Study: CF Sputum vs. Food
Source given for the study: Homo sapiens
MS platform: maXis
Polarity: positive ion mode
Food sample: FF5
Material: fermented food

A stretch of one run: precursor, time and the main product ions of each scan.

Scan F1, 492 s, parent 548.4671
# & m/z (Th) & rel_int \\
1 & 48.904 & 1151 \\
2 & 50.070 & 1132 \\
3 & 77.106 & 1281 \\
4 & 87.041 & 1354 \\
5 & 88.075 & 1169 \\
6 & 166.121 & 1151 \\
7 & 184.075 & 4285 \\
8 & 219.175 & 4490 \\
9 & 220.180 & 1614 \\
10 & 249.142 & 1169 \\
11 & 264.799 & 1113 \\
12 & 270.279 & 5640 \\
13 & 270.319 & 1577 \\
14 & 271.283 & 1577 \\
15 & 272.290 & 1281 \\
16 & 289.290 & 1281 \\
17 & 292.232 & 1132 \\
18 & 305.212 & 1224 \\
19 & 310.198 & 1243 \\
20 & 431.375 & 1763 \\
21 & 479.319 & 1299 \\
22 & 548.467 & 10000 \\

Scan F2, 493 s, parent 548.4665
# & m/z (Th) & rel_int \\
1 & 88.072 & 1130 \\
2 & 102.091 & 1188 \\
3 & 107.049 & 1207 \\
4 & 119.087 & 1494 \\
5 & 168.107 & 1169 \\
6 & 184.071 & 3945 \\
7 & 219.174 & 9902 \\
8 & 220.175 & 1897 \\
9 & 233.157 & 1092 \\
10 & 264.267 & 1169 \\
11 & 270.280 & 8159 \\
12 & 270.315 & 1379 \\
13 & 271.282 & 4233 \\
14 & 271.313 & 1322 \\
15 & 279.160 & 1149 \\
16 & 288.280 & 1226 \\
17 & 323.222 & 1302 \\
18 & 333.226 & 1092 \\
19 & 336.183 & 1092 \\
20 & 380.015 & 1111 \\
21 & 511.197 & 1149 \\
22 & 548.467 & 10000 \\

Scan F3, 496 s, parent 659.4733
# & m/z (Th) & rel_int \\
1 & 126.128 & 687 \\
2 & 136.063 & 782 \\
3 & 165.116 & 676 \\
4 & 185.077 & 729 \\
5 & 204.094 & 751 \\
6 & 264.264 & 888 \\
7 & 285.258 & 729 \\
8 & 319.271 & 771 \\
9 & 347.252 & 898 \\
10 & 349.265 & 867 \\
11 & 359.198 & 708 \\
12 & 374.311 & 898 \\
13 & 380.768 & 687 \\
14 & 387.304 & 740 \\
15 & 390.240 & 751 \\
16 & 419.310 & 698 \\
17 & 500.388 & 1004 \\
18 & 502.496 & 1237 \\
19 & 520.513 & 3225 \\
20 & 546.381 & 1375 \\
21 & 643.544 & 698 \\
22 & 659.472 & 10000 \\

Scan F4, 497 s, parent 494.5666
# & m/z (Th) & rel_int \\
1 & 86.092 & 525 \\
2 & 105.995 & 525 \\
3 & 152.100 & 559 \\
4 & 175.212 & 559 \\
5 & 184.071 & 787 \\
6 & 189.008 & 490 \\
7 & 209.159 & 559 \\
8 & 211.166 & 507 \\
9 & 215.179 & 594 \\
10 & 226.145 & 525 \\
11 & 243.285 & 568 \\
12 & 260.989 & 516 \\
13 & 277.247 & 603 \\
14 & 290.133 & 498 \\
15 & 313.269 & 577 \\
16 & 324.263 & 594 \\
17 & 330.315 & 533 \\
18 & 419.200 & 481 \\
19 & 491.400 & 498 \\
20 & 492.310 & 577 \\
21 & 492.403 & 594 \\
22 & 494.566 & 10000 \\

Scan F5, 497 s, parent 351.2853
# & m/z (Th) & rel_int \\
1 & 76.909 & 704 \\
2 & 107.084 & 704 \\
3 & 109.105 & 726 \\
4 & 125.098 & 1409 \\
5 & 127.078 & 726 \\
6 & 133.104 & 671 \\
7 & 138.855 & 671 \\
8 & 169.011 & 671 \\
9 & 184.072 & 10000 \\
10 & 184.100 & 715 \\
11 & 220.179 & 869 \\
12 & 223.207 & 660 \\
13 & 230.140 & 1111 \\
14 & 248.722 & 803 \\
15 & 264.267 & 5796 \\
16 & 265.271 & 1254 \\
17 & 305.121 & 715 \\
18 & 305.284 & 880 \\
19 & 307.292 & 671 \\
20 & 333.286 & 693 \\
21 & 349.186 & 1177 \\
22 & 349.235 & 682 \\

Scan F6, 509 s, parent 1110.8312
# & m/z (Th) & rel_int \\
1 & 451.251 & 624 \\
2 & 505.367 & 726 \\
3 & 512.187 & 556 \\
4 & 538.520 & 590 \\
5 & 587.617 & 556 \\
6 & 592.371 & 647 \\
7 & 604.602 & 613 \\
8 & 607.606 & 602 \\
9 & 615.363 & 635 \\
10 & 700.445 & 681 \\
11 & 723.514 & 1113 \\
12 & 725.560 & 1624 \\
13 & 726.556 & 760 \\
14 & 727.581 & 647 \\
15 & 756.543 & 647 \\
16 & 760.563 & 1078 \\
17 & 780.649 & 862 \\
18 & 782.565 & 10000 \\
19 & 783.133 & 806 \\
20 & 783.572 & 3381 \\
21 & 784.575 & 1748 \\
22 & 785.578 & 659 \\

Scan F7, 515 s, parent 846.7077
# & m/z (Th) & rel_int \\
1 & 126.101 & 569 \\
2 & 184.074 & 10000 \\
3 & 264.276 & 765 \\
4 & 278.297 & 696 \\
5 & 282.282 & 612 \\
6 & 319.300 & 765 \\
7 & 457.290 & 586 \\
8 & 534.359 & 586 \\
9 & 560.501 & 790 \\
10 & 563.930 & 569 \\
11 & 645.625 & 637 \\
12 & 651.531 & 561 \\
13 & 661.610 & 1742 \\
14 & 662.625 & 1088 \\
15 & 663.647 & 867 \\
16 & 664.641 & 578 \\
17 & 666.636 & 969 \\
18 & 667.640 & 1351 \\
19 & 684.656 & 1589 \\
20 & 685.649 & 1292 \\
21 & 686.636 & 815 \\
22 & 686.669 & 620 \\

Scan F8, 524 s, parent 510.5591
# & m/z (Th) & rel_int \\
1 & 86.096 & 763 \\
2 & 89.041 & 897 \\
3 & 109.103 & 803 \\
4 & 133.090 & 763 \\
5 & 144.061 & 803 \\
6 & 161.137 & 977 \\
7 & 183.098 & 844 \\
8 & 210.104 & 910 \\
9 & 240.876 & 790 \\
10 & 255.293 & 910 \\
11 & 273.302 & 776 \\
12 & 282.315 & 1941 \\
13 & 286.316 & 790 \\
14 & 294.162 & 790 \\
15 & 335.153 & 1071 \\
16 & 373.138 & 776 \\
17 & 379.082 & 776 \\
18 & 381.257 & 923 \\
19 & 451.331 & 1445 \\
20 & 492.547 & 2142 \\
21 & 508.589 & 991 \\
22 & 510.561 & 10000 \\

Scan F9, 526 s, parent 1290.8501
# & m/z (Th) & rel_int \\
1 & 184.072 & 4177 \\
2 & 354.785 & 673 \\
3 & 377.343 & 687 \\
4 & 529.191 & 758 \\
5 & 631.608 & 615 \\
6 & 643.014 & 587 \\
7 & 714.206 & 1144 \\
8 & 719.566 & 773 \\
9 & 725.560 & 916 \\
10 & 727.562 & 615 \\
11 & 752.291 & 729 \\
12 & 758.569 & 1273 \\
13 & 760.584 & 10000 \\
14 & 761.589 & 4292 \\
15 & 761.683 & 701 \\
16 & 762.593 & 2074 \\
17 & 766.016 & 629 \\
18 & 766.423 & 1044 \\
19 & 766.544 & 744 \\
20 & 767.587 & 629 \\
21 & 782.553 & 901 \\
22 & 783.583 & 644 \\

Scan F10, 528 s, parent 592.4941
# & m/z (Th) & rel_int \\
1 & 99.058 & 1532 \\
2 & 120.085 & 1351 \\
3 & 132.104 & 1442 \\
4 & 133.100 & 3220 \\
5 & 156.068 & 1373 \\
6 & 160.102 & 1442 \\
7 & 184.077 & 1937 \\
8 & 194.116 & 1329 \\
9 & 197.095 & 1509 \\
10 & 219.175 & 1666 \\
11 & 221.118 & 1373 \\
12 & 229.111 & 1442 \\
13 & 232.197 & 1644 \\
14 & 298.311 & 5405 \\
15 & 299.321 & 1396 \\
16 & 305.236 & 1396 \\
17 & 321.203 & 2252 \\
18 & 382.263 & 2410 \\
19 & 417.403 & 1396 \\
20 & 531.357 & 1937 \\
21 & 590.365 & 1418 \\
22 & 592.491 & 10000 \\

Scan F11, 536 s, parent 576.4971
# & m/z (Th) & rel_int \\
1 & 88.073 & 2542 \\
2 & 101.074 & 1260 \\
3 & 155.024 & 1240 \\
4 & 165.070 & 1549 \\
5 & 184.072 & 4092 \\
6 & 197.081 & 1240 \\
7 & 205.177 & 1240 \\
8 & 219.174 & 10000 \\
9 & 221.120 & 1343 \\
10 & 226.103 & 1219 \\
11 & 239.166 & 1219 \\
12 & 239.228 & 1736 \\
13 & 264.269 & 1405 \\
14 & 291.231 & 1322 \\
15 & 295.182 & 1219 \\
16 & 298.309 & 6055 \\
17 & 299.313 & 2666 \\
18 & 304.281 & 1240 \\
19 & 316.317 & 1219 \\
20 & 405.236 & 1322 \\
21 & 439.385 & 1528 \\
22 & 576.496 & 9111 \\

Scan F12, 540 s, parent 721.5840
# & m/z (Th) & rel_int \\
1 & 173.048 & 323 \\
2 & 184.074 & 10000 \\
3 & 185.077 & 574 \\
4 & 185.118 & 323 \\
5 & 186.075 & 839 \\
6 & 313.280 & 475 \\
7 & 331.201 & 314 \\
8 & 409.308 & 314 \\
9 & 575.503 & 421 \\
10 & 576.506 & 982 \\
11 & 577.518 & 6270 \\
12 & 578.523 & 4705 \\
13 & 579.524 & 480 \\
14 & 579.584 & 421 \\
15 & 581.564 & 444 \\
16 & 587.519 & 359 \\
17 & 641.971 & 336 \\
18 & 666.487 & 641 \\
19 & 667.492 & 596 \\
20 & 718.537 & 825 \\
21 & 719.568 & 1242 \\
22 & 721.585 & 1179 \\
